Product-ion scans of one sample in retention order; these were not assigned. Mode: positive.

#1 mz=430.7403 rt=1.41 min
215.144 999
370.889 875
348.913 573
289.863 502
201.127 479
428.253 473
169.106 467
294.901 443
285.119 420
272.896 414
270.128 408
363.656 408
237.160 396
276.909 390
305.103 390
379.360 390
182.085 384
308.110 384

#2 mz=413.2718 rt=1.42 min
352.877 999
316.853 962
291.118 591
368.899 555
256.885 528
310.916 497
320.907 481
188.073 460
247.081 429
335.871 419
235.126 387
243.935 387
363.922 387
188.092 371
334.870 371
274.896 356
344.266 356
181.131 350

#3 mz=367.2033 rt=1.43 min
127.088 999
155.083 771
213.131 762
317.359 648
304.116 622
325.889 622
160.919 605
237.138 605
297.966 605
108.044 596
116.072 596
325.214 596
282.878 587
311.908 587
225.095 570
128.094 561
214.057 561
280.960 561

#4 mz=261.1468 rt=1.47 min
133.980 999
143.070 917
146.063 818
236.952 801
218.935 735
142.022 694
200.945 669
248.943 636
142.989 619
200.920 586
115.967 578
134.952 578
212.926 578
153.918 553
172.915 553
196.931 553
209.942 545
230.934 537

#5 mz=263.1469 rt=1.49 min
234.958 999
134.979 983
255.960 910
142.051 869
180.950 804
188.070 788
225.899 690
133.111 658
126.974 634
220.933 617
203.913 609
211.951 609
170.963 601
187.919 593
162.012 585
193.958 577
178.042 569
152.949 560

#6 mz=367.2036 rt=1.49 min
127.086 999
230.934 803
360.876 503
284.202 496
170.053 477
243.137 470
341.183 464
307.866 457
303.031 450
153.104 444
247.902 444
339.085 431
248.949 424
304.845 424
212.131 411
197.136 405
297.901 405
230.081 398

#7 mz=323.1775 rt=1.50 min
166.088 999
290.895 418
120.081 408
294.920 404
281.902 380
275.903 332
183.150 325
293.077 321
269.102 283
277.886 277
276.905 273
276.965 270
237.068 266
299.908 263
282.912 256
260.145 245
188.077 242
213.935 242

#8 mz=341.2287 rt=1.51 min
290.903 999
260.925 842
332.713 829
276.174 798
231.102 691
110.074 565
285.993 553
295.216 547
219.743 515
185.070 509
260.109 509
245.096 496
296.104 496
299.919 490
319.726 478
262.931 471
227.136 459
311.715 459

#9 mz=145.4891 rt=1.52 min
133.981 999
104.007 971
97.961 589
142.987 557
124.976 553
115.972 511
106.958 465
134.944 451
135.975 350
88.952 318
134.979 299
111.959 295
91.056 290
98.957 281
108.989 258
125.974 253
138.946 253
118.997 249

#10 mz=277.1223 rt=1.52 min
134.943 999
103.055 947
120.083 921
110.075 913
216.948 904
170.962 775
198.964 740
180.947 732
223.929 629
180.042 612
101.953 603
221.929 603
195.916 586
212.926 577
265.063 577
181.101 568
146.025 560
231.936 560

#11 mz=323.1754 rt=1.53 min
113.071 999
166.089 945
290.903 425
121.086 358
289.114 339
260.140 298
149.063 285
120.086 273
253.913 250
300.066 244
284.934 241
314.183 241
298.893 235
136.081 231
227.118 231
295.864 228
141.067 219
234.922 219

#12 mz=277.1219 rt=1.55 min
134.944 999
212.923 560
116.932 550
119.050 377
152.954 359
120.080 352
194.912 341
180.950 320
126.947 302
233.928 277
208.087 266
135.955 262
199.066 248
207.946 248
130.086 244
261.932 244
122.045 241
171.966 241

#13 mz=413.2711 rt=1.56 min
353.874 999
368.891 822
334.871 772
370.885 772
316.862 751
289.867 559
350.876 545
383.004 510
341.243 496
347.876 496
259.125 489
359.253 489
371.885 482
197.091 468
134.945 460
146.111 460
292.911 460
338.861 460

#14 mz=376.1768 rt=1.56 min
276.894 999
212.926 972
181.069 871
129.103 843
304.877 752
274.938 687
347.802 669
246.856 660
230.879 641
317.859 623
201.129 614
277.097 614
138.070 605
243.196 605
184.081 596
254.723 596
311.884 596
286.067 578

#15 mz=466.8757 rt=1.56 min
310.180 999
388.901 859
370.885 800
332.388 624
352.880 558
326.345 536
363.899 536
407.125 529
218.921 507
293.858 492
329.911 492
418.461 492
425.842 485
435.124 485
372.065 478
217.084 463
345.264 463
407.493 463

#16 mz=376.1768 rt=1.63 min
181.062 999
326.885 552
223.905 457
157.061 452
295.197 432
242.907 408
129.082 403
356.890 403
251.929 378
362.848 373
289.145 363
306.907 358
338.885 358
222.015 343
332.900 333
257.957 328
197.122 323
159.074 318

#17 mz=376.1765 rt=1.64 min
181.063 999
102.056 888
218.096 888
276.891 819
217.085 811
276.865 675
132.101 615
264.940 606
330.924 598
173.068 563
281.895 555
331.848 555
218.894 546
260.922 546
197.129 538
198.137 538
155.014 529
304.092 529

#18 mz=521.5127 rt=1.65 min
451.502 999
442.492 545
498.495 515
498.526 424
248.097 389
458.073 389
381.856 368
417.830 368
239.105 358
317.118 353
440.450 348
464.852 348
377.996 338
444.523 338
251.124 333
259.102 328
388.869 328
300.159 318

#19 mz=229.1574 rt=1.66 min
116.070 999
110.072 692
212.921 590
199.929 366
159.976 351
174.959 346
139.089 336
147.916 322
129.981 317
153.062 312
179.922 312
117.077 307
183.938 307
140.959 302
145.969 302
146.921 302
115.966 297
100.958 283

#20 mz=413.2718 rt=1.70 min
370.891 999
316.850 790
314.864 683
332.870 632
350.870 553
189.168 463
289.887 423
383.363 412
337.831 406
382.884 406
222.950 395
336.891 395
237.089 390
301.868 390
349.359 367
315.893 361
352.873 361
178.087 356

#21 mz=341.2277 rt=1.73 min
110.073 999
263.183 451
274.215 276
236.175 223
276.174 220
332.709 212
260.918 191
254.172 188
284.687 188
297.195 152
185.131 146
268.111 135
272.926 134
283.180 123
319.726 123
313.213 119
162.017 115
207.066 115

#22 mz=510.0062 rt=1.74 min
388.903 999
428.726 726
445.682 608
507.716 608
325.092 581
366.878 581
387.168 581
352.875 572
401.429 572
415.069 572
371.900 563
390.185 563
419.855 563
450.502 563
360.887 536
370.880 527
403.010 518
331.123 509

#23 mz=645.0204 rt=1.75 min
321.096 999
208.147 930
372.215 888
474.680 860
464.309 749
446.056 707
511.810 707
534.790 707
431.218 666
498.858 652
135.009 638
323.100 638
437.194 624
242.148 597
505.763 597
267.111 583
523.765 583
429.022 541

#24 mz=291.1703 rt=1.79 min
129.105 999
269.922 642
232.931 586
234.111 480
269.952 458
242.916 413
260.918 413
262.074 407
231.919 396
134.941 391
252.093 385
209.096 380
134.977 363
252.922 363
266.936 363
151.072 357
203.919 352
243.893 352

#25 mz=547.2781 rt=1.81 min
173.129 999
101.073 934
241.085 679
201.123 576
329.150 520
312.123 432
385.118 353
420.903 353
411.662 330
534.376 325
480.787 321
395.842 316
389.804 297
240.109 293
324.138 293
405.326 293
110.068 279
302.062 274

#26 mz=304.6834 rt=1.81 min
129.104 999
263.909 929
279.138 835
230.935 740
120.082 683
245.897 651
267.912 639
270.934 582
182.949 569
133.062 557
264.909 550
110.075 519
288.101 506
244.928 500
127.057 493
280.950 480
275.232 455
135.093 449

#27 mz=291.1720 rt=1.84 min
269.926 999
129.104 854
268.910 739
221.040 701
231.927 610
118.000 526
170.963 526
214.918 526
226.758 526
191.945 519
185.911 511
203.152 511
289.142 503
99.002 496
169.138 488
203.922 480
228.172 480
258.936 473

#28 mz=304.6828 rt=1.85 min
129.103 999
120.082 672
262.932 597
270.931 539
264.919 477
230.937 377
227.106 361
206.045 336
196.048 323
220.928 323
279.145 299
240.145 294
244.167 294
290.891 294
166.090 290
234.157 290
179.109 286
224.892 286

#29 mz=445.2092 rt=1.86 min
244.099 999
216.101 664
398.873 461
147.118 443
380.859 443
332.170 436
429.847 436
316.204 430
409.089 430
133.061 424
242.154 417
322.864 417
331.887 417
391.341 417
348.686 411
235.911 398
246.147 392
342.367 379

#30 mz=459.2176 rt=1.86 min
215.115 999
102.055 686
344.965 619
155.086 579
379.678 573
299.917 526
430.702 526
157.102 506
269.916 500
309.036 486
440.162 486
370.669 473
336.921 446
215.142 440
280.197 440
322.896 440
373.160 440
377.173 433

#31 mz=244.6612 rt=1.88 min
221.929 999
222.925 629
208.936 485
222.047 468
199.935 450
130.090 433
155.088 427
166.974 416
133.966 410
172.941 410
135.945 399
141.049 399
170.064 393
208.121 393
135.116 381
230.930 381
198.079 370
195.942 358

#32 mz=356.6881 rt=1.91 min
230.935 999
340.147 925
181.096 888
118.084 768
230.870 694
234.123 675
291.917 666
293.176 657
199.057 647
282.106 647
217.014 638
300.900 620
284.152 611
185.073 601
305.012 601
329.896 601
267.114 592
275.014 592

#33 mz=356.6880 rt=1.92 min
230.932 999
290.899 728
248.940 720
193.097 585
278.115 571
263.064 528
257.021 514
276.936 514
221.926 507
302.910 507
303.055 507
303.908 507
130.072 492
300.269 485
233.128 471
333.165 471
294.968 464
300.203 464

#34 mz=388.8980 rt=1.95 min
149.023 999
308.914 695
102.055 608
294.907 589
281.074 521
352.877 484
197.131 472
311.885 459
197.936 447
312.912 447
157.077 422
333.863 416
315.674 410
224.901 403
288.908 403
110.075 397
159.079 397
259.872 391

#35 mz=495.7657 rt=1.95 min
155.084 999
372.173 727
354.331 663
354.140 608
352.431 599
386.854 599
416.997 590
436.271 545
387.849 536
156.094 518
338.893 509
399.335 509
198.129 500
259.962 500
396.916 500
127.083 454
252.133 454
367.271 454

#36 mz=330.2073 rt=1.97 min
120.080 999
263.901 666
203.911 649
267.925 649
258.917 624
193.944 599
223.932 566
261.038 549
117.998 541
135.030 541
118.999 524
300.083 516
166.067 508
288.895 508
217.119 491
145.047 475
163.057 475
181.066 475

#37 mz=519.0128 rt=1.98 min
498.495 999
370.140 713
508.502 547
360.880 528
440.341 522
500.246 503
507.513 496
331.181 477
451.498 458
442.491 445
272.180 433
476.259 426
435.527 414
463.829 414
187.069 407
313.933 407
472.151 388
386.475 382

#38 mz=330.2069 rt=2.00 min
217.120 999
263.922 811
242.916 720
268.107 506
269.918 506
315.387 487
163.108 474
191.080 448
261.932 448
190.121 441
214.920 435
120.083 428
217.081 428
294.900 428
175.067 422
209.091 422
223.078 422
293.909 422

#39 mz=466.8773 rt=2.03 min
352.874 999
370.889 964
120.084 712
334.865 528
260.202 459
388.899 448
296.985 442
323.694 442
329.907 431
444.691 425
320.918 413
360.872 413
387.171 396
237.034 390
427.671 390
363.311 379
392.847 379
409.359 373

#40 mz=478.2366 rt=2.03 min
203.105 999
475.317 858
120.086 588
242.081 489
402.171 489
110.068 468
362.895 468
320.893 460
367.873 460
132.102 453
306.108 453
319.362 453
231.070 439
346.141 439
434.829 439
165.104 432
321.364 432
251.099 425

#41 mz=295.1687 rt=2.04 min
120.081 999
136.073 863
269.933 799
170.971 790
278.905 781
228.927 763
198.881 726
159.994 663
206.093 663
150.061 636
158.931 636
233.907 636
214.920 618
132.102 590
112.088 563
134.945 563
183.110 563
231.021 563

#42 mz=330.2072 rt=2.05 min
217.117 999
299.902 655
232.933 632
199.108 597
298.166 482
287.922 477
244.165 431
239.125 413
229.156 402
294.916 402
229.997 396
278.866 379
242.905 373
245.875 368
269.920 368
221.017 362
268.130 362
267.170 356

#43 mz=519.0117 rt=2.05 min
451.485 999
370.142 741
377.382 572
456.801 564
303.918 556
480.475 540
325.171 532
404.493 532
428.843 532
489.490 508
433.241 500
498.495 483
435.751 475
507.511 475
392.153 459
471.200 459
371.129 451
435.303 451

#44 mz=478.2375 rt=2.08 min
165.103 999
276.135 621
378.794 596
120.083 570
379.841 519
142.076 506
288.905 487
414.023 474
343.927 468
242.173 461
385.032 442
426.310 442
280.930 435
285.041 435
202.133 416
439.807 403
102.053 384
204.110 384

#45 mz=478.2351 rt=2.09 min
203.107 999
230.115 466
276.137 314
379.185 242
165.107 239
369.888 239
399.390 230
449.206 223
397.364 213
459.258 207
379.325 204
370.826 197
461.291 197
474.879 197
346.908 191
259.107 188
312.914 188
398.925 188

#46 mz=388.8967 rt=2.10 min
370.889 999
167.085 827
312.912 581
300.900 574
359.874 574
263.132 544
312.200 544
245.886 537
277.074 537
173.064 522
281.077 515
386.291 507
227.034 500
354.895 500
209.110 492
268.932 492
149.026 485
283.991 485

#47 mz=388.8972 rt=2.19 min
129.068 999
132.100 541
371.885 489
213.092 484
167.086 479
354.882 436
367.885 421
231.076 405
280.917 389
315.909 379
158.022 373
214.083 368
101.953 363
361.383 352
292.895 347
384.291 347
333.038 337
157.062 326

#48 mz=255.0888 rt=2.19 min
236.949 999
218.937 707
200.928 664
198.935 659
216.937 617
234.943 564
126.972 449
213.922 435
134.943 430
231.936 406
140.055 378
220.077 349
183.080 344
188.968 339
206.937 339
232.925 339
170.936 335
230.931 325

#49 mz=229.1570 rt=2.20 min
116.073 999
191.946 904
194.910 887
196.921 775
202.945 646
110.074 612
116.933 586
100.912 577
102.970 577
187.932 577
184.959 568
164.928 560
182.943 542
152.962 525
170.963 525
184.105 525
132.004 508
183.959 500

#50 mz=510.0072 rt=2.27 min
388.900 999
279.139 992
280.140 626
356.117 612
335.942 584
448.447 570
461.842 506
331.373 500
406.004 492
363.903 478
433.275 471
436.163 471
432.881 464
197.049 457
408.494 457
452.121 436
422.677 429
439.486 422

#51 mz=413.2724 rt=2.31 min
370.886 999
302.913 699
338.893 566
338.916 537
313.351 508
319.977 468
388.910 456
301.138 433
297.184 421
322.396 421
215.139 416
380.372 410
354.668 404
411.722 404
303.156 399
372.126 399
413.270 399
341.083 387

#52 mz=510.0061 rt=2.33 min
279.139 999
388.900 959
397.829 474
365.849 457
370.884 451
455.194 423
483.772 401
371.397 395
375.883 384
466.791 384
487.768 367
337.184 361
424.807 350
359.141 339
390.409 333
422.121 327
429.806 327
261.128 322

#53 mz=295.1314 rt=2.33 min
120.081 999
136.076 992
260.926 846
221.933 576
91.059 554
227.037 539
230.942 525
107.045 518
133.994 474
260.896 474
134.942 467
242.061 467
258.894 467
267.918 467
271.924 467
255.931 460
96.959 452
145.076 452

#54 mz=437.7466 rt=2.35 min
127.088 999
155.083 723
340.892 605
380.235 592
361.931 572
292.349 552
343.897 532
389.910 526
380.958 519
429.233 506
330.913 500
360.150 500
126.059 486
372.822 486
331.891 473
102.059 460
291.862 460
409.230 447

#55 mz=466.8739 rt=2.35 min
370.885 999
352.883 615
414.829 487
316.852 481
365.651 475
395.866 457
315.175 451
166.085 426
332.399 414
179.018 408
389.910 408
360.883 402
274.902 390
417.342 390
317.909 384
385.388 384
402.902 384
312.851 378

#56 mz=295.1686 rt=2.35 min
120.081 999
186.922 700
269.924 695
136.078 672
260.920 620
107.049 574
215.896 500
206.883 419
242.901 402
101.951 385
136.008 385
210.038 385
181.099 373
185.930 373
236.906 368
137.082 362
278.915 362
281.895 362

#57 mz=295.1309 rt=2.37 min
120.082 999
233.080 448
103.053 444
260.922 440
134.945 402
140.921 390
123.021 357
158.060 357
230.931 323
233.907 307
241.102 290
194.915 286
269.929 286
130.086 282
166.011 282
198.062 282
198.968 282
276.918 282

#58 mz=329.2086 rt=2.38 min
129.108 999
263.881 890
244.166 827
282.919 710
313.210 687
286.884 671
298.891 570
272.026 562
271.907 554
288.895 554
149.071 546
239.935 531
219.095 507
220.100 507
277.900 507
272.906 500
234.144 492
127.095 484

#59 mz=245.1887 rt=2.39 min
230.927 999
134.944 732
174.909 614
204.938 614
212.923 566
156.061 551
235.939 551
211.048 535
132.952 527
185.111 511
185.911 511
146.921 503
183.048 503
95.062 488
115.033 480
116.933 480
147.118 480
227.103 480

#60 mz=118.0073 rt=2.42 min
97.993 999
93.070 958
116.005 759

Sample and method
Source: Homo sapiens
Mass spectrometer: maXis
Preparation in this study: Sputum extracted sequentially with ethyl acetate then methanol, dried and redissolved in methanol. Bruker maXis qTOF, water/acetonitrile gradient with 0.1% formic acid, 840 s run, positive ion data-dependent MS/MS.
Sample: clinical group: cystic fibrosis; material: sputum; method: Bruker maXis qTOF, positive mode, LC-MS/MS; extract: ethyl acetate then methanol
Project: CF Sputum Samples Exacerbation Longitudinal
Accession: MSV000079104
